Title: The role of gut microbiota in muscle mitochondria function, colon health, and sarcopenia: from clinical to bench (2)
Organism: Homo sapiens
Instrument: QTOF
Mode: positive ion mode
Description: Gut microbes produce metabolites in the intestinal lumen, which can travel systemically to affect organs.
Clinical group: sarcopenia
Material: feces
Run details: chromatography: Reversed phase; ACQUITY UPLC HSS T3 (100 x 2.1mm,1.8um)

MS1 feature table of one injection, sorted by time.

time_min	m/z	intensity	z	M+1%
7.94	529.889	5.5e2	-	-
7.95	453.167	7.1e2	-	-
7.95	119.085	6.2e2	-	-
7.95	229.141	2.6e2	-	-
7.97	311.221	4.0e2	-	-
7.98	344.095	8.2e2	-	-
7.98	299.258	2.9e2	-	-
7.99	328.248	4.4e2	-	-
7.99	332.185	2.9e2	-	-
7.99	82.998	2.9e2	-	-
8.00	462.258	9.0e2	-	-
8.00	373.234	6.3e2	-	-
8.00	158.997	4.2e2	-	-
8.00	453.280	3.2e2	-	-
8.01	319.224	7.1e2	-	-
8.01	297.243	6.9e2	-	-
8.01	394.149	4.6e2	-	-
8.01	195.137	4.2e2	-	-
8.01	279.232	4.2e2	-	-
8.01	392.133	3.4e2	-	-
8.02	451.249	6.7e2	-	-
8.03	431.240	4.7e2	-	-
8.03	346.128	4.3e2	-	-
8.03	235.169	3.9e2	-	-
8.04	124.024	7.0e2	-	-
8.04	104.993	8.6e2	-	-
8.05	599.310	1.6e3	-	-
8.05	372.228	6.8e2	-	-
8.06	633.349	5.6e2	-	-
8.07	161.060	1.4e3	-	-
8.07	412.143	1.1e3	-	-
8.07	138.092	5.2e2	-	-
8.07	77.039	4.5e2	-	-
8.08	631.333	5.3e2	-	-
8.08	723.293	5.2e2	-	-
8.09	437.194	4.7e2	-	-
8.09	1034.442	5.0e2	-	-
8.10	1032.428	7.1e2	1	66
8.10	956.442	6.7e2	-	-
8.10	992.406	4.8e2	1	92
